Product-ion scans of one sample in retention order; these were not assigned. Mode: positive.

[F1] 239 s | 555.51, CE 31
m/e	177.06	199.08	207.55	221.13	229.65	243.11	251.56	265.04	273.55	274.21	295.65	309.00	317.50	339.45	353.14	383.44	397.08	405.66	427.42	449.69	471.60	493.60	494.34	502.87	516.25	524.89	537.53	538.36
Rel. Int.	0.077	0.038	0.039	0.142	0.151	0.068	0.199	0.055	0.141	0.033	0.148	0.054	0.114	0.052	0.032	0.030	0.030	0.029	0.028	0.042	0.039	0.037	0.042	0.196	0.041	0.156	0.098	1.000

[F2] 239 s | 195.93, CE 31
m/e	134.11	135.18	150.10	151.02	154.13	163.33	163.96	177.08	178.07	179.06	181.62
Rel. Int.	0.025	0.025	0.049	0.029	0.020	0.192	1.000	0.065	0.071	0.021	0.028

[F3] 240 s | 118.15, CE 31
m/e	72.10
Rel. Int.	1.000

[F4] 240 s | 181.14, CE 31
m/e	132.34	133.16	134.12	135.11	148.99	162.01	163.07
Rel. Int.	0.046	0.596	1.000	0.231	0.364	0.045	0.090

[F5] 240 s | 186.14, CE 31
m/e	71.16	83.02	88.10	110.10	111.13	123.24	125.22	126.15	127.20	129.17	138.18	139.15	140.13	141.05	142.00	143.06	149.12	151.21	153.04	154.04	155.05	157.11	158.11	159.19	167.07	168.09	169.00	170.05
Rel. Int.	0.024	0.030	0.710	0.783	0.064	0.106	0.058	0.064	0.028	0.027	0.038	0.125	0.088	0.085	0.028	0.098	0.069	0.091	0.143	0.121	0.062	0.161	0.072	0.030	1.000	0.333	0.669	0.103

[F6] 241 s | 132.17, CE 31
m/e	86.16
Rel. Int.	1.000

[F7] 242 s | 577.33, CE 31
m/e	177.03	199.12	207.53	221.08	229.50	243.03	251.61	265.07	273.67	294.78	295.47	309.10	317.44	339.47	353.15	361.40	383.55	397.04	405.40	449.75	471.59	502.66	515.47	516.26	524.83	546.64	547.34	560.29
Rel. Int.	0.088	0.082	0.064	0.136	0.145	0.085	0.231	0.077	0.198	0.037	0.136	0.061	0.093	0.049	0.051	0.044	0.034	0.032	0.041	0.036	0.052	0.031	0.068	0.051	0.206	0.137	0.068	1.000

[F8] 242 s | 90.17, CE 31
m/e	57.10	59.24	60.17	61.47	62.10	72.08	72.95	90.22
Rel. Int.	0.041	0.025	0.036	0.270	0.316	1.000	0.025	0.028

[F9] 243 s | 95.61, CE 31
m/e	67.10	68.23	77.19
Rel. Int.	1.000	0.722	0.420

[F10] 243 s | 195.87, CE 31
m/e	133.17	134.14	135.14	136.12	137.14	149.16	150.17	151.09	152.13	153.16	163.25	163.97	167.08	168.08	177.10	178.07	179.06	181.60
Rel. Int.	0.034	0.606	0.410	0.076	0.020	0.024	0.033	0.151	0.036	0.022	0.231	1.000	0.043	0.024	0.126	0.068	0.021	0.021

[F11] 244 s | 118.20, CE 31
m/e	72.11
Rel. Int.	1.000

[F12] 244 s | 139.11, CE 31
m/e	69.07	81.11	83.06	93.10	95.12	97.11	107.11	111.08	121.08	139.16
Rel. Int.	1.000	0.025	0.098	0.030	0.071	0.057	0.059	0.025	0.479	0.062

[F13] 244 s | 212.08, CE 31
m/e	149.19	151.07	160.14	165.11	166.14	179.16	193.14	194.36	195.21
Rel. Int.	0.029	0.044	0.022	0.024	0.021	0.023	0.111	0.113	1.000

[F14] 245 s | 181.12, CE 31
m/e	132.18	133.18	134.13	135.12	149.01	161.07	162.06	163.08
Rel. Int.	0.033	0.620	1.000	0.218	0.223	0.020	0.039	0.057

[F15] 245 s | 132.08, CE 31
m/e	86.16
Rel. Int.	1.000

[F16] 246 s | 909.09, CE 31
m/e	537.90	538.59	541.42	579.28	637.08	637.97	693.39	694.15	707.24	708.28	723.43	738.62	739.44	795.10	829.67	834.82	835.86	840.06	840.75	842.20	880.70
Rel. Int.	0.175	0.119	0.031	0.052	0.291	0.032	0.033	0.033	0.228	0.044	0.052	0.284	0.055	0.322	0.020	0.448	0.020	0.032	1.000	0.045	0.023

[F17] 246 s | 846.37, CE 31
m/e	537.94	538.61	628.36	632.81	636.92	745.37	762.73	764.14	777.26	782.91	784.79	789.11	789.75	791.34	793.80	794.91	795.53	807.05	811.89	820.54	824.15	825.93	827.09	828.21	830.09	834.42	835.08	836.48
Rel. Int.	0.533	0.270	0.148	0.170	0.200	0.199	0.195	0.304	0.207	0.204	0.260	0.346	0.208	0.388	1.000	0.400	0.212	0.453	0.179	0.178	0.473	0.223	0.291	0.478	0.381	0.173	0.178	0.204

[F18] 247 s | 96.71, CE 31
m/e	55.05	57.24	66.94	69.09	79.14	97.07
Rel. Int.	0.378	0.032	0.024	0.679	1.000	0.240

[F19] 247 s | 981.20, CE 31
m/e	636.98	672.33	720.39	768.88	778.65	832.64	833.52	844.99	852.40	857.48	879.67	882.56	897.72	911.75	920.16	927.14	931.54	932.15	944.14	947.53	953.32	961.74	962.40	963.87	964.67	966.42	968.76	970.79
Rel. Int.	0.593	0.516	0.397	0.275	0.290	0.413	0.522	0.296	0.354	0.370	0.345	0.291	0.315	0.391	0.349	0.655	0.404	0.285	0.289	0.330	0.275	1.000	0.785	0.933	0.536	0.579	0.782	0.381

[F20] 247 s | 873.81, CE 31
m/e	577.88	578.75	631.14	631.83	679.52	707.32	724.61	725.89	736.05	737.02	762.13	763.09	792.28	800.01	805.86	816.15	821.01	827.42	829.34	830.08	831.15	836.19	836.81	849.07	849.97	852.81	854.67	855.48
Rel. Int.	0.063	0.056	0.170	0.137	0.410	0.316	0.099	0.056	0.900	0.070	0.476	0.081	0.105	0.241	0.479	0.078	0.064	0.077	0.160	1.000	0.085	0.148	0.152	0.486	0.050	0.093	0.107	0.046

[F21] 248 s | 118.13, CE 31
m/e	72.13
Rel. Int.	1.000

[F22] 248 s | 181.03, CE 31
m/e	132.33	133.17	134.13	135.12	149.02	160.92	162.06	163.09
Rel. Int.	0.045	0.681	1.000	0.213	0.195	0.026	0.052	0.063

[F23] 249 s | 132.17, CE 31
m/e	86.12
Rel. Int.	1.000

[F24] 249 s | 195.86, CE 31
m/e	134.11	135.13	137.08	149.07	150.09	151.01	154.16	163.15	163.97	167.08	177.09	178.10	178.98	181.72
Rel. Int.	0.126	0.085	0.022	0.021	0.021	0.033	0.022	0.129	1.000	0.020	0.081	0.065	0.020	0.022

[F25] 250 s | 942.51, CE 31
m/e	523.45	745.39	770.74	775.11	795.83	796.46	797.44	806.12	814.45	827.20	851.86	855.83	873.30	874.61	876.59	881.14	893.82	897.74	898.75	909.63	910.46	914.10	914.86	915.91	916.84	925.93	927.37	930.33
Rel. Int.	0.117	0.188	0.158	0.092	0.154	0.286	0.234	0.384	0.196	0.119	0.475	0.127	0.456	0.172	1.000	0.340	0.201	0.135	0.193	0.420	0.137	0.391	0.106	0.091	0.105	0.487	0.155	0.384

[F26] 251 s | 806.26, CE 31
m/e	512.45	577.89	578.81	631.43	634.57	683.37	707.24	724.49	744.39	745.20	752.94	756.43	762.32	763.76
Rel. Int.	0.028	0.110	0.046	0.136	0.113	0.024	0.057	0.154	0.040	0.044	0.053	0.061	1.000	0.038

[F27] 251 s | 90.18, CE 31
m/e	59.02	61.09	62.01	72.10	73.08
Rel. Int.	0.034	0.079	0.482	1.000	0.048

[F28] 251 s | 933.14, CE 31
m/e	489.71	538.08	579.20	637.02	637.97	670.55	689.51	690.39	693.86	707.21	708.44	738.38	739.12	759.65	795.07	795.98	852.57	858.84	864.68	865.51	909.21
Rel. Int.	0.020	0.221	0.037	0.405	0.056	0.023	0.024	0.021	0.030	0.199	0.043	0.386	0.352	0.053	0.184	0.023	0.023	0.531	1.000	0.099	0.023

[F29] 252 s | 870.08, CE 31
m/e	424.39	523.54	566.19	582.27	582.90	679.51	740.33	741.43	761.95	763.00	766.86	778.51	791.69	812.84	817.23	818.25	819.49	831.37	833.50	836.87	838.54	840.48	842.45	850.45	851.55	855.06	855.81	856.83
Rel. Int.	0.102	0.084	0.070	0.092	0.064	0.096	0.178	0.064	0.178	0.066	1.000	0.060	0.190	0.077	0.182	0.125	0.079	0.129	0.068	0.173	0.112	0.086	0.215	0.080	0.058	0.059	0.082	0.138

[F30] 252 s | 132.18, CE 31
m/e	86.11
Rel. Int.	1.000

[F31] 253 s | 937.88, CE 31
m/e	589.98	738.39	795.67	804.82	805.70	806.35	807.38	824.24	827.01	834.38	838.46	839.56	855.74	857.03	868.46	876.94	880.35	892.65	894.59	896.61	902.65	909.74	913.91	915.41	916.22	918.87	920.04	921.87
Rel. Int.	0.231	0.227	0.211	0.647	0.313	0.408	0.308	0.260	0.205	0.289	0.273	0.722	0.260	0.292	0.416	0.321	0.366	0.472	0.335	0.287	0.206	1.000	0.207	0.230	0.202	0.411	0.517	0.452

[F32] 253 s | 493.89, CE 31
m/e	221.06	273.51	305.71	320.43	335.01	349.80	452.80	475.45	482.35
Rel. Int.	0.021	0.025	0.020	0.021	0.024	0.024	0.024	0.022	1.000

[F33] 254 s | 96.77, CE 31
m/e	55.15	67.19	68.10	69.09	79.14	97.15
Rel. Int.	0.803	0.048	0.032	1.000	0.702	0.181

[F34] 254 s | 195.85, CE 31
m/e	134.14	135.18	149.13	151.05	154.17	163.29	164.05	167.07	177.07	178.05	179.15	181.54
Rel. Int.	0.034	0.034	0.025	0.055	0.022	0.220	1.000	0.023	0.101	0.080	0.037	0.025

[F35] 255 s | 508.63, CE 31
m/e	221.11	229.72	243.07	251.79	273.59	291.16	295.53	305.80	314.91	320.51	329.57	335.08	349.68	364.52	473.35	488.05	496.99
Rel. Int.	0.028	0.024	0.021	0.025	0.033	0.021	0.028	0.031	0.022	0.038	0.020	0.036	0.024	0.022	0.029	0.024	1.000

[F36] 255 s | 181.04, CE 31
m/e	95.08	107.13	121.20	123.14	132.21	133.12	134.14	135.11	139.09	145.13	149.00	153.09	160.90	162.08	163.09
Rel. Int.	0.036	0.053	0.037	0.028	0.038	0.597	1.000	0.444	0.037	0.045	0.524	0.025	0.020	0.045	0.328

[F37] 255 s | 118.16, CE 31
m/e	72.12
Rel. Int.	1.000

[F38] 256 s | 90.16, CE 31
m/e	57.03	60.16	61.29	62.03	72.04	73.15
Rel. Int.	0.021	0.021	0.162	0.318	1.000	0.051

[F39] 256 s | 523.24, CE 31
m/e	221.11	229.53	251.58	273.64	285.56	291.12	295.67	300.20	305.81	320.57	329.43	335.17	349.93	364.31	393.73	482.05	488.15	502.95	511.69
Rel. Int.	0.031	0.031	0.040	0.035	0.023	0.030	0.029	0.024	0.039	0.042	0.023	0.038	0.036	0.045	0.021	0.020	0.030	0.030	1.000

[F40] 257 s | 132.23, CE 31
m/e	86.13
Rel. Int.	1.000

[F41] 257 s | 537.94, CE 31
m/e	221.13	229.62	243.07	251.58	265.04	273.47	291.15	295.57	300.11	306.03	314.80	317.61	320.50	335.15	349.78	364.51	379.12	393.82	496.93	502.64	517.40	520.12	526.33
Rel. Int.	0.040	0.044	0.028	0.051	0.022	0.035	0.041	0.042	0.028	0.044	0.026	0.023	0.041	0.034	0.045	0.021	0.027	0.021	0.021	0.044	0.027	0.035	1.000

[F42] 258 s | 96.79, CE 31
m/e	55.18	67.17	68.00	69.05	79.04
Rel. Int.	0.483	0.152	0.119	1.000	0.830

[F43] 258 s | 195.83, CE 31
m/e	135.09	137.11	149.06	150.99	154.14	163.25	163.99	167.11	177.06	178.08	179.15
Rel. Int.	0.029	0.024	0.021	0.068	0.035	0.159	1.000	0.026	0.103	0.086	0.041

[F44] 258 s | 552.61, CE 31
m/e	177.10	199.20	221.15	229.67	243.15	251.68	265.03	270.80	273.51	291.21	295.62	300.19	305.78	314.87	317.30	320.45	329.37	335.18	344.16	349.73	364.51	378.95	393.69	511.57	517.43	532.13	534.69	541.01
Rel. Int.	0.027	0.028	0.073	0.066	0.037	0.058	0.030	0.029	0.064	0.042	0.048	0.035	0.049	0.031	0.028	0.064	0.021	0.069	0.026	0.050	0.056	0.034	0.022	0.046	0.056	0.070	0.032	1.000

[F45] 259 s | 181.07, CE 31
m/e	132.05	133.16	134.14	135.10	148.96	160.96	162.02	163.10
Rel. Int.	0.037	0.645	1.000	0.295	0.344	0.022	0.043	0.142

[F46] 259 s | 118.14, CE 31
m/e	72.08
Rel. Int.	1.000

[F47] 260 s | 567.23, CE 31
m/e	177.11	199.18	221.24	229.70	243.08	251.47	265.13	273.61	276.55	285.43	291.25	295.61	300.19	305.85	314.80	317.42	320.54	329.53	335.11	349.72	358.99	364.59	379.05	526.25	532.10	546.78	549.43	555.73
Rel. Int.	0.034	0.037	0.073	0.055	0.046	0.077	0.044	0.082	0.032	0.043	0.053	0.076	0.047	0.071	0.035	0.053	0.120	0.039	0.084	0.063	0.038	0.046	0.039	0.056	0.055	0.103	0.041	1.000

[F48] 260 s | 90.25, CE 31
m/e	58.28	60.76	61.88	72.05	73.18
Rel. Int.	0.031	0.037	0.545	1.000	0.027

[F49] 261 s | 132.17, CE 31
m/e	86.09
Rel. Int.	1.000

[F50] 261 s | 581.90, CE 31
m/e	177.06	207.57	221.18	229.56	243.08	251.51	265.08	273.47	276.28	285.57	291.19	295.55	300.11	305.77	314.84	317.70	320.46	329.35	335.07	349.77	364.40	379.04	408.31	540.75	546.73	556.18	561.43	570.35
Rel. Int.	0.049	0.040	0.116	0.085	0.058	0.108	0.063	0.100	0.030	0.041	0.066	0.065	0.052	0.103	0.056	0.057	0.119	0.043	0.094	0.077	0.069	0.071	0.039	0.048	0.097	0.032	0.128	1.000

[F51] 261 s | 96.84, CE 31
m/e	55.19	67.18	68.53	69.18	79.16	88.11
Rel. Int.	0.879	0.087	0.093	1.000	0.763	0.023

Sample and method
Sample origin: Rattus norvegicus
Instrument: Thermo Q Exactive Orbitrap
Run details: material: brain tissue; method: positive mode, reversed phase C18-PFP; chromatography: Reversed phase; ACE Excel 2 C18-PFP (100 x 2.1mm, 2um)
Project: Cocaine administration and withdrawal
Accession: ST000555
